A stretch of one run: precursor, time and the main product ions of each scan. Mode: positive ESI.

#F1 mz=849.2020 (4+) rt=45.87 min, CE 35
1018.9678 / 999; 970.0225 / 92; 341.2051 / 52

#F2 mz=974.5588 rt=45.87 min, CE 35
957.5598 / 91; 956.5347 / 190; 844.5061 / 219; 843.4844 / 619; 748.3937 / 125; 648.4155 / 231; 647.3663 / 999; 630.3620 / 124; 629.4232 / 113; 619.4070 / 119; 585.3904 / 81; 534.2897 / 92; 467.1686 / 88; 421.2538 / 72

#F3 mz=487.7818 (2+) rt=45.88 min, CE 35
843.3899 / 883; 647.2622 / 999; 518.3024 / 110; 457.3376 / 100; 422.2029 / 96; 328.2931 / 459

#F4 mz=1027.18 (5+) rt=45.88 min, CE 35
1999.1500 / 231; 1998.2882 / 999; 1997.4078 / 217; 1993.4701 / 91; 1988.3435 / 209; 1979.1879 / 351; 1975.4148 / 140; 1966.9456 / 107; 1944.8494 / 134; 1933.8353 / 278; 1896.6254 / 347; 1895.2073 / 91; 1890.5861 / 622; 1889.3966 / 100

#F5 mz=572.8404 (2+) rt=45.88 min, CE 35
917.5515 / 247; 916.5518 / 999; 706.4963 / 70; 563.8784 / 50; 507.3229 / 102; 229.1314 / 175

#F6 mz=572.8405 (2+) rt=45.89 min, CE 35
917.5720 / 264; 916.5292 / 999; 706.5278 / 84; 564.0666 / 49; 507.4521 / 138; 229.1505 / 143

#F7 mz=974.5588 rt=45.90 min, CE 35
957.5275 / 152; 956.5148 / 190; 844.5515 / 222; 843.4670 / 506; 748.3373 / 120; 648.4166 / 281; 647.3124 / 999; 630.2708 / 164; 629.3052 / 123; 619.4340 / 106; 585.2725 / 77; 534.2612 / 73; 467.1269 / 73; 421.2443 / 79

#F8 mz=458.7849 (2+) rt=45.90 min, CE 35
689.4816 / 181; 688.4056 / 999; 478.3017 / 52; 450.0244 / 123; 393.3181 / 250; 384.7229 / 48; 229.0933 / 301

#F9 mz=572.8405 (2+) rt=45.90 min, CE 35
918.6190 / 45; 917.5520 / 440; 916.5443 / 999; 706.4568 / 86; 563.8829 / 57; 507.5884 / 209; 229.2061 / 228

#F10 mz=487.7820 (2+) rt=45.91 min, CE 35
843.4546 / 999; 826.4610 / 77; 647.3240 / 987; 518.2418 / 133; 457.3285 / 157; 422.2277 / 58; 408.4190 / 50; 328.2771 / 455; 197.0861 / 45

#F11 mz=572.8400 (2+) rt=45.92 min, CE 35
917.6372 / 269; 916.4980 / 999; 706.3983 / 90; 563.9703 / 55; 507.3646 / 143; 229.0860 / 147

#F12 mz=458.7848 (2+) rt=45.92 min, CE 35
689.5181 / 175; 688.4354 / 999; 450.0719 / 129; 393.3452 / 256; 229.1529 / 299

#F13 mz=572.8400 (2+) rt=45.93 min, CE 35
918.5954 / 45; 917.5406 / 463; 916.5244 / 999; 706.4399 / 90; 564.0893 / 92; 507.5175 / 207; 229.1396 / 227

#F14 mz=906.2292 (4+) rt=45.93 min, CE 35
1998.9358 / 161; 1996.6399 / 69; 1989.5720 / 64; 1127.3179 / 56; 1095.6245 / 46; 1094.8994 / 999; 1045.8099 / 94

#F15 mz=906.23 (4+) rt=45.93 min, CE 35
1999.8313 / 227; 1998.8739 / 302; 1996.5673 / 227; 1992.2438 / 999; 1982.1711 / 274; 1978.8483 / 732; 1972.7689 / 297; 1962.1456 / 409; 1954.0897 / 206; 1953.0789 / 243; 1918.1832 / 197; 1904.3112 / 185; 1195.5270 / 362; 1094.7683 / 283

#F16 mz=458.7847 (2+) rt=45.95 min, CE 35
689.5388 / 175; 688.4312 / 999; 478.3194 / 43; 449.9377 / 109; 393.3676 / 255; 229.1033 / 290

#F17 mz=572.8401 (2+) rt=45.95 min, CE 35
917.5638 / 411; 916.5143 / 999; 706.4915 / 106; 563.8734 / 58; 507.5424 / 173; 229.1737 / 215

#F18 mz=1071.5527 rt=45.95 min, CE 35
1999.6936 / 445; 1990.8972 / 715; 1988.3334 / 517; 1982.6798 / 578; 1976.3777 / 333; 1975.1476 / 381; 1957.7805 / 691; 1948.2205 / 652; 1944.4718 / 999; 1927.7888 / 315; 1922.7849 / 737; 1883.7496 / 377; 1853.5206 / 635; 1807.0221 / 575

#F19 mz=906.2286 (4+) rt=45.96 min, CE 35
1995.3552 / 71; 1992.6467 / 42; 1988.4241 / 61; 1972.0490 / 149; 1962.7406 / 56; 1961.2872 / 56; 1942.0989 / 78; 1911.5712 / 45; 1195.4520 / 129; 1127.2595 / 51; 1094.8901 / 999; 1045.8121 / 127; 341.2048 / 44

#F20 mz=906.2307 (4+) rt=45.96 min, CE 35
1992.9171 / 108; 1986.6046 / 50; 1984.3557 / 87; 1981.4083 / 275; 1973.5183 / 46; 1970.0558 / 46; 1963.3040 / 57; 1960.8248 / 49; 1959.2864 / 55; 1896.7345 / 139; 1195.5299 / 156; 1127.2430 / 66; 1094.7192 / 999; 1045.7816 / 68

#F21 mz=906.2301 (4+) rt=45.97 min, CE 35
1995.1023 / 44; 1987.3036 / 104; 1195.5115 / 99; 1094.8590 / 999; 1045.8623 / 85

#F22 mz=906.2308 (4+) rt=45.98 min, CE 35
1997.0614 / 999; 1993.5001 / 332; 1986.7113 / 380; 1975.7880 / 345; 1974.7521 / 348; 1970.8002 / 281; 1962.7582 / 675; 1958.5906 / 294; 1939.3450 / 552; 1936.1053 / 361; 1914.8269 / 290; 1906.6096 / 685; 1195.6650 / 583; 1094.6946 / 482

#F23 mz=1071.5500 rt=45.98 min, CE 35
1997.6687 / 898; 1991.6945 / 999; 1988.8990 / 129; 1986.2092 / 119; 1982.4000 / 476; 1979.6340 / 750; 1969.5275 / 232; 1968.3186 / 107; 1966.7228 / 226; 1960.3181 / 474; 1945.6096 / 334; 1927.3494 / 142; 1926.2029 / 303; 1881.7877 / 118

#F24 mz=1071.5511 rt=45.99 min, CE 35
1031.1997 / 999

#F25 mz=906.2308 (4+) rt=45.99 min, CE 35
1920.5504 / 70; 1195.4641 / 43; 1094.9420 / 999; 1045.9346 / 77; 341.2298 / 40

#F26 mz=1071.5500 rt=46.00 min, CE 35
1999.4181 / 218; 1998.4587 / 537; 1990.4347 / 999; 1987.1799 / 581; 1983.2426 / 210; 1982.2977 / 190; 1972.8986 / 182; 1963.5753 / 270; 1959.6969 / 167; 1950.8690 / 186; 1946.6531 / 327; 1926.8197 / 389; 1916.8114 / 195; 1915.7670 / 418

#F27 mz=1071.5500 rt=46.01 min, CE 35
1007.9583 / 999

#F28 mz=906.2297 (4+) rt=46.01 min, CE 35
1195.4026 / 62; 1094.9617 / 999; 1045.9475 / 79

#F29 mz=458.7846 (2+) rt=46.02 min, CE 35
689.4239 / 346; 688.4192 / 999; 478.3343 / 48; 450.5652 / 63; 449.8836 / 88; 393.4166 / 312; 229.1678 / 327

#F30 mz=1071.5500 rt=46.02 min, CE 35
1031.4021 / 999

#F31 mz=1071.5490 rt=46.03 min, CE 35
1007.6453 / 999

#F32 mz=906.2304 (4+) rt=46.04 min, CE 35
1195.4707 / 60; 1127.2980 / 45; 1094.9448 / 999; 1045.9819 / 79; 341.2521 / 41

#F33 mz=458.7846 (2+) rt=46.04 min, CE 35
689.4659 / 321; 688.3837 / 999; 478.3017 / 42; 450.0118 / 125; 393.4453 / 268; 229.1163 / 328

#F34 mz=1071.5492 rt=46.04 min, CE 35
1996.4200 / 228; 1994.6414 / 339; 1991.7889 / 348; 1973.8080 / 260; 1967.8324 / 999; 1965.2694 / 274; 1961.7253 / 211; 1958.9641 / 342; 1956.9084 / 304; 1955.4371 / 754; 1935.8727 / 266; 1931.8019 / 278; 1914.1774 / 307; 1871.8375 / 436

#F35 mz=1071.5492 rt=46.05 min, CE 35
1007.7283 / 999

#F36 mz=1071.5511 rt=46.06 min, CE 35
1998.6127 / 962; 1997.6212 / 278; 1993.4862 / 475; 1988.6754 / 203; 1987.1823 / 999; 1986.4504 / 244; 1983.8899 / 390; 1981.4811 / 370; 1979.5387 / 176; 1976.6395 / 219; 1970.6848 / 405; 1967.3210 / 531; 1963.6644 / 415; 1920.0227 / 386

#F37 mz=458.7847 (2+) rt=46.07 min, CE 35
689.4456 / 332; 688.4421 / 999; 449.9872 / 170; 393.4420 / 320; 229.1599 / 320

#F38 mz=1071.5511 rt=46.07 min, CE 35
951.6477 / 999; 866.1105 / 956

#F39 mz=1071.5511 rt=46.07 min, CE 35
1008.6481 / 999; 946.1973 / 686

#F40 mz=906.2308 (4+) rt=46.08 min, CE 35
1195.8354 / 62; 1095.0945 / 999; 1094.4382 / 68; 1046.0056 / 92; 341.2194 / 45

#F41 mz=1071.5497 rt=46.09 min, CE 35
1041.5574 / 999; 1008.0341 / 890; 1007.2367 / 820

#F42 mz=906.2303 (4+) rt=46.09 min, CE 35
1997.1317 / 318; 1993.4884 / 383; 1989.6007 / 266; 1988.1776 / 330; 1986.0819 / 999; 1985.4603 / 547; 1982.4318 / 298; 1979.2133 / 346; 1977.6273 / 485; 1976.7067 / 332; 1962.2444 / 341; 1954.7548 / 664; 1945.7240 / 301; 1195.3342 / 612

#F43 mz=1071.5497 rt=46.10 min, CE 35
1031.8639 / 695; 341.3496 / 999

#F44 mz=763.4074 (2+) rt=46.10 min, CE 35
1287.5670 / 262; 1282.5631 / 999; 1169.6946 / 182; 1106.1479 / 613; 1019.7817 / 213; 993.0076 / 401; 871.4874 / 233; 745.6724 / 410; 741.6743 / 611; 684.7877 / 449; 674.7664 / 365; 655.4047 / 390; 507.1395 / 259; 244.1697 / 260

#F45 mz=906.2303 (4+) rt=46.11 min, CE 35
1095.0457 / 999; 1046.1270 / 87

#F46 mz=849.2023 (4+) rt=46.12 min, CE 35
1051.1500 / 41; 1018.8032 / 999; 969.8137 / 115; 341.2832 / 42

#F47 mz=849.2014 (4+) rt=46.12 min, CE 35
1998.0917 / 107; 1996.3792 / 199; 1995.5560 / 62; 1993.1718 / 44; 1992.1257 / 405; 1991.1560 / 82; 1983.4677 / 68; 1961.2786 / 48; 1957.5138 / 84; 1955.6267 / 49; 1949.7225 / 96; 1051.2496 / 90; 1018.7244 / 999; 341.2796 / 48

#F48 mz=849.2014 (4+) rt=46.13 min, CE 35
1051.2493 / 46; 1018.8911 / 999; 969.9278 / 82; 341.2440 / 49

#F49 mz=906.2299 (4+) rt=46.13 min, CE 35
1998.4918 / 373; 1996.3307 / 999; 1990.9353 / 270; 1987.9513 / 427; 1984.6051 / 192; 1982.1210 / 682; 1976.7465 / 153; 1965.0448 / 177; 1958.9519 / 310; 1956.0077 / 233; 1950.8333 / 157; 1945.3551 / 378; 1938.0043 / 280; 1854.6547 / 235

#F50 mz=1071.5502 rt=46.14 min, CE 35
1031.6692 / 964; 1019.9702 / 406; 341.2852 / 999

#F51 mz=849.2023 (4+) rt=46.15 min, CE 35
1018.8043 / 999; 969.6672 / 88; 341.2544 / 56

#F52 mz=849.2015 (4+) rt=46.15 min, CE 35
1998.0969 / 81; 1987.1487 / 223; 1986.3147 / 268; 1984.0046 / 97; 1980.6012 / 187; 1978.4454 / 80; 1976.1610 / 82; 1975.1508 / 180; 1961.1945 / 96; 1940.4215 / 92; 1935.4506 / 84; 1920.4543 / 255; 1797.7130 / 105; 1018.9114 / 999

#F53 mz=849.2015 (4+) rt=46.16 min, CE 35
1051.2786 / 49; 1018.9131 / 999; 969.8706 / 77; 341.2372 / 49

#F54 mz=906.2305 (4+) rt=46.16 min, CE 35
1095.0448 / 999; 1046.1880 / 69; 341.2320 / 42

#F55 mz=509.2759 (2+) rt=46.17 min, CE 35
886.4888 / 407; 787.5679 / 90; 769.3930 / 90; 700.3276 / 546; 640.4745 / 999; 543.4238 / 179; 500.2855 / 60; 475.2738 / 112; 443.6785 / 546; 434.7076 / 714; 378.2094 / 426; 333.0698 / 100; 318.2054 / 130; 231.0809 / 61

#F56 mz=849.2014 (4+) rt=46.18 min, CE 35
1989.9916 / 133; 1964.4061 / 65; 1051.1433 / 41; 1018.8536 / 999; 969.8427 / 73; 341.3290 / 45

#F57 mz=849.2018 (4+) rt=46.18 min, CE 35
1994.5616 / 179; 1991.6580 / 320; 1989.0033 / 118; 1986.5881 / 189; 1984.7860 / 260; 1980.9928 / 214; 1978.8167 / 158; 1968.1208 / 163; 1965.1801 / 117; 1958.0516 / 225; 1929.0134 / 107; 1842.0134 / 114; 1823.2723 / 439; 1018.7509 / 999

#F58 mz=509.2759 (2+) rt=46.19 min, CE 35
886.4527 / 361; 787.5381 / 101; 700.4830 / 403; 640.5177 / 999; 543.4424 / 139; 500.3483 / 91; 491.1644 / 59; 475.1902 / 126; 443.6643 / 518; 434.6983 / 597; 378.1090 / 374; 333.1462 / 71; 318.1891 / 101; 230.9796 / 66

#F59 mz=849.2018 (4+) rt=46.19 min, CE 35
1980.7499 / 95; 1018.9006 / 999; 969.9219 / 76; 341.2189 / 43

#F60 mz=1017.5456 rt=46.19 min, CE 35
999.5028 / 56; 886.5354 / 840; 868.4512 / 92; 787.4475 / 691; 769.5054 / 49; 700.4864 / 59; 656.3638 / 44; 640.4609 / 999; 323.3110 / 49

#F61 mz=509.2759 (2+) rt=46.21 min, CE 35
886.4780 / 437; 787.5339 / 142; 769.4634 / 77; 700.3538 / 508; 640.4979 / 999; 543.4045 / 153; 500.3965 / 90; 475.2928 / 118; 443.6814 / 546; 434.7011 / 704; 378.1459 / 423; 333.2215 / 96; 318.2358 / 117; 230.9495 / 81

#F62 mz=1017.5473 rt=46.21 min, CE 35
999.6196 / 56; 886.4290 / 732; 868.4014 / 78; 787.4694 / 597; 700.4238 / 44; 656.4465 / 43; 640.4572 / 999

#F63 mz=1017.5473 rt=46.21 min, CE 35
1000.5138 / 59; 999.4834 / 49; 887.5735 / 571; 886.4819 / 680; 869.4620 / 121; 868.5197 / 102; 788.4812 / 445; 787.4567 / 682; 701.4803 / 43; 700.4376 / 54; 656.3879 / 76; 641.5270 / 466; 640.4562 / 999

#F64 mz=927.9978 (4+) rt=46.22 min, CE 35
1993.1515 / 999; 1992.0740 / 120; 1990.2135 / 163; 1989.0099 / 243; 1987.6708 / 169; 1980.8777 / 327; 1976.0797 / 232; 1960.5891 / 135; 1886.3899 / 144; 1024.2461 / 542; 975.0949 / 233; 890.9086 / 493; 886.7608 / 119; 794.7368 / 225

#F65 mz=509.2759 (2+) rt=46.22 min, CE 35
887.5408 / 133; 886.4709 / 372; 701.3217 / 134; 700.3587 / 451; 641.5306 / 276; 640.4552 / 999; 543.4075 / 137; 500.2082 / 131; 475.2357 / 108; 443.7634 / 664; 434.8143 / 779; 378.0860 / 411; 333.0829 / 119; 318.2068 / 119

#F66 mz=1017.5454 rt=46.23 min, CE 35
999.5204 / 54; 886.5481 / 782; 868.4366 / 117; 787.5530 / 661; 700.3578 / 45; 656.4418 / 45; 640.4735 / 999; 509.3971 / 46

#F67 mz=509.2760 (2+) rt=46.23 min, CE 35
887.5881 / 104; 886.5192 / 373; 701.3836 / 97; 700.3600 / 459; 641.5535 / 194; 640.4754 / 999; 543.3454 / 125; 500.4123 / 174; 475.1790 / 113; 443.7932 / 568; 434.8054 / 812; 378.0933 / 423; 333.1659 / 110; 318.1830 / 109

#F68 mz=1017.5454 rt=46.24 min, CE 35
1000.5171 / 93; 999.6012 / 66; 887.5065 / 621; 886.4862 / 661; 869.5376 / 99; 868.4503 / 103; 788.5660 / 505; 787.4427 / 665; 770.4984 / 56; 700.4105 / 50; 641.4919 / 514; 640.4479 / 999; 509.3055 / 59

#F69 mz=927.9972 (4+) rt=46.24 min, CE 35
1999.0793 / 596; 1983.6512 / 444; 1982.7416 / 999; 1979.7404 / 241; 1971.8517 / 514; 1969.3356 / 217; 1956.4138 / 333; 1953.9817 / 257; 1024.1034 / 882; 975.0745 / 232; 895.3394 / 361; 890.9508 / 878; 848.8825 / 215; 794.8444 / 539

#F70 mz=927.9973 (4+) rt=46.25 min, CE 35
1995.7815 / 305; 1994.7102 / 290; 1988.1614 / 225; 1985.8104 / 596; 1983.0818 / 999; 1978.4779 / 695; 1972.2272 / 528; 1964.6510 / 251; 1956.4694 / 325; 1940.1071 / 331; 1919.6765 / 441; 1910.2972 / 330; 1731.9187 / 349; 794.6502 / 210

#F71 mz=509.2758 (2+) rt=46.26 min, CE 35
887.5904 / 136; 886.4942 / 448; 787.4579 / 108; 701.3927 / 98; 700.3401 / 399; 641.5654 / 240; 640.4498 / 999; 543.3456 / 122; 500.3354 / 187; 475.2161 / 133; 443.7687 / 567; 434.8450 / 749; 378.1072 / 383; 318.1865 / 137

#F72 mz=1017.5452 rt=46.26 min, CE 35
1000.5125 / 109; 887.4983 / 928; 886.4557 / 516; 869.4727 / 127; 868.5516 / 88; 788.5247 / 698; 787.4635 / 487; 701.3220 / 71; 700.3854 / 80; 657.5298 / 54; 641.4441 / 829; 640.4483 / 999

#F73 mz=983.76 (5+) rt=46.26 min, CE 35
1996.9446 / 505; 1994.7430 / 213; 1993.2927 / 426; 1992.3160 / 999; 1983.2092 / 175; 1967.1439 / 155; 1963.2372 / 263; 1961.7286 / 443; 1955.2823 / 168; 1936.9803 / 203; 1926.3156 / 457; 1924.2615 / 612; 1875.3365 / 259; 1043.8452 / 162

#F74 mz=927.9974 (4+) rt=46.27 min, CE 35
1997.5730 / 50; 1990.8929 / 61; 1989.4031 / 56; 1986.6910 / 999; 1975.7635 / 72; 1973.1906 / 52; 1965.2673 / 125; 1961.7780 / 58; 1929.2296 / 52; 1906.4652 / 58; 1024.0891 / 235; 890.8463 / 88; 800.1608 / 55; 794.6957 / 106

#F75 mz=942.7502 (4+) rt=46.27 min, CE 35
1998.5914 / 124; 1997.1576 / 168; 1991.2142 / 72; 1982.3151 / 108; 1185.4514 / 999; 1179.4469 / 327; 1156.4260 / 277; 1146.6663 / 80; 1118.6942 / 487; 1109.4639 / 78; 1084.9672 / 273; 1047.2856 / 275; 1013.7529 / 132; 884.9610 / 100

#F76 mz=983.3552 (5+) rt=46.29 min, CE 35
1994.3040 / 554; 1907.4089 / 205; 1273.9467 / 251; 1217.3483 / 379; 1171.6987 / 352; 1151.8890 / 999; 1119.1482 / 563; 1043.9502 / 661; 1011.8673 / 229; 960.2582 / 713; 955.8193 / 465; 941.5242 / 400; 937.5359 / 231; 864.2949 / 361

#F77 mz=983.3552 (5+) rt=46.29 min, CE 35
1997.1609 / 487; 1993.9635 / 456; 1991.2804 / 519; 1980.3909 / 999; 1978.3578 / 475; 1944.1962 / 368; 1878.7135 / 431; 1171.7600 / 295; 1151.7772 / 290; 1119.2321 / 441; 1043.8390 / 383; 960.1685 / 325; 955.8000 / 544; 895.4176 / 278

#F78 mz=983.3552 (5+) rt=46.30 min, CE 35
1273.9622 / 272; 1254.9879 / 363; 1217.3564 / 359; 1171.8754 / 387; 1151.9858 / 999; 1119.2537 / 700; 1066.2800 / 370; 1043.9772 / 857; 1011.8943 / 386; 960.2491 / 798; 955.7880 / 402; 941.6271 / 551; 937.6139 / 327; 864.3651 / 430

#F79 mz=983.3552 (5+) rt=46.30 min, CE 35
1999.9548 / 126; 1997.1068 / 149; 1995.8380 / 368; 1991.0885 / 360; 1976.3553 / 310; 1974.1437 / 140; 1970.4354 / 999; 1968.7548 / 172; 1963.4958 / 475; 1948.3772 / 263; 1943.5549 / 140; 1942.9366 / 506; 1941.7000 / 687; 1931.9572 / 146

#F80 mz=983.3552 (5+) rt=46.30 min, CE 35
1938.8176 / 403; 1933.8851 / 320; 1217.3452 / 273; 1171.8733 / 628; 1152.1860 / 976; 1119.3207 / 787; 1066.3370 / 275; 1044.0498 / 999; 1011.8496 / 355; 960.2993 / 919; 955.7109 / 285; 941.6335 / 589; 937.6476 / 438; 864.4109 / 456

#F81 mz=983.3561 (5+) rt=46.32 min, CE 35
1948.5768 / 337; 1254.9578 / 320; 1217.2612 / 302; 1171.6390 / 419; 1151.8002 / 686; 1119.1030 / 525; 1066.2738 / 397; 1043.8516 / 766; 1011.7073 / 273; 960.1016 / 999; 955.6211 / 305; 941.4984 / 504; 937.4569 / 367; 864.2222 / 369

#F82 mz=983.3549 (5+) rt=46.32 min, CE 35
1995.2371 / 863; 1990.4281 / 999; 1985.7327 / 263; 1971.3925 / 267; 1962.5043 / 311; 1919.2365 / 356; 1901.9362 / 242; 1217.0918 / 310; 1171.6422 / 261; 1151.9019 / 540; 1043.7524 / 514; 959.9707 / 320; 955.7357 / 246; 941.5067 / 354

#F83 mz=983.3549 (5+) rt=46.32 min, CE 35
1274.2297 / 380; 1255.1432 / 349; 1217.6536 / 287; 1171.8142 / 421; 1152.5771 / 390; 1151.9033 / 700; 1119.2927 / 861; 1043.9597 / 797; 1011.9249 / 368; 960.2742 / 999; 955.8190 / 420; 941.5865 / 591; 937.7009 / 557; 864.3911 / 395

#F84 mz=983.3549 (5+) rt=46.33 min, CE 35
1996.1266 / 304; 1991.1322 / 601; 1990.2307 / 268; 1986.9348 / 239; 1982.2238 / 247; 1979.8777 / 999; 1978.6990 / 409; 1977.4714 / 302; 1976.7468 / 340; 1975.8690 / 610; 1970.0995 / 281; 1955.8600 / 486; 1896.5291 / 239; 1890.3328 / 310

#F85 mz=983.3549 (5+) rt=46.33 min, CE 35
1961.1888 / 361; 1274.2070 / 424; 1255.2611 / 431; 1217.5371 / 424; 1171.8870 / 570; 1152.1381 / 999; 1119.3704 / 726; 1066.4031 / 353; 1044.0437 / 819; 960.2780 / 957; 955.9542 / 615; 941.6923 / 680; 937.6497 / 507; 864.4158 / 442

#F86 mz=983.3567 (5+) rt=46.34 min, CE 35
1975.8088 / 250; 1273.9683 / 295; 1255.0066 / 360; 1217.1199 / 362; 1171.6134 / 539; 1151.8657 / 999; 1119.1165 / 561; 1043.7739 / 669; 1011.8475 / 331; 960.1478 / 861; 955.7307 / 630; 941.4647 / 673; 937.4430 / 313; 864.2405 / 345

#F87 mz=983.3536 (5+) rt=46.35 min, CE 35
1994.7595 / 999; 1274.0834 / 137; 1255.1257 / 144; 1171.8446 / 234; 1152.3361 / 282; 1151.7312 / 220; 1119.2711 / 306; 1043.9615 / 507; 1012.1665 / 159; 960.2490 / 419; 956.0292 / 170; 941.5964 / 279; 937.6055 / 230; 864.2529 / 225

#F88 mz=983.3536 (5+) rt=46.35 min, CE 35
1998.7189 / 999; 1993.0563 / 122; 1991.8361 / 44; 1988.0670 / 53; 1959.0487 / 50; 1958.2584 / 50; 1953.0201 / 77; 1914.8059 / 41

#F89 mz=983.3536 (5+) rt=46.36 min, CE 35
1965.5245 / 360; 1255.3699 / 349; 1217.4497 / 420; 1171.8008 / 609; 1152.2190 / 999; 1119.2656 / 796; 1044.0854 / 915; 1011.9663 / 313; 1004.9028 / 331; 960.2314 / 887; 956.0081 / 658; 941.5934 / 573; 937.6628 / 536; 864.2931 / 554

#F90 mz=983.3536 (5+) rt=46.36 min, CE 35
1999.4613 / 392; 1274.1716 / 329; 1171.9896 / 507; 1152.2384 / 999; 1119.4563 / 733; 1066.4497 / 340; 1044.1252 / 755; 1012.0557 / 300; 1005.0405 / 340; 960.3917 / 737; 955.7109 / 348; 941.5115 / 305; 937.8333 / 462; 864.4503 / 495

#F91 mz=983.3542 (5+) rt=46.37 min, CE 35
1998.1227 / 346; 1255.0442 / 344; 1217.6910 / 345; 1171.9180 / 651; 1152.2362 / 999; 1119.7449 / 486; 1119.1442 / 405; 1066.4626 / 382; 1044.0945 / 763; 960.3044 / 881; 955.9369 / 539; 941.9095 / 630; 937.6902 / 477; 864.5021 / 383

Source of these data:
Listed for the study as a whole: food metagenome, blank sample
Instrument: LTQ-FT (Thermo Fisher Scientific)
Sample: organism: food metagenome; food: Yogurt
Data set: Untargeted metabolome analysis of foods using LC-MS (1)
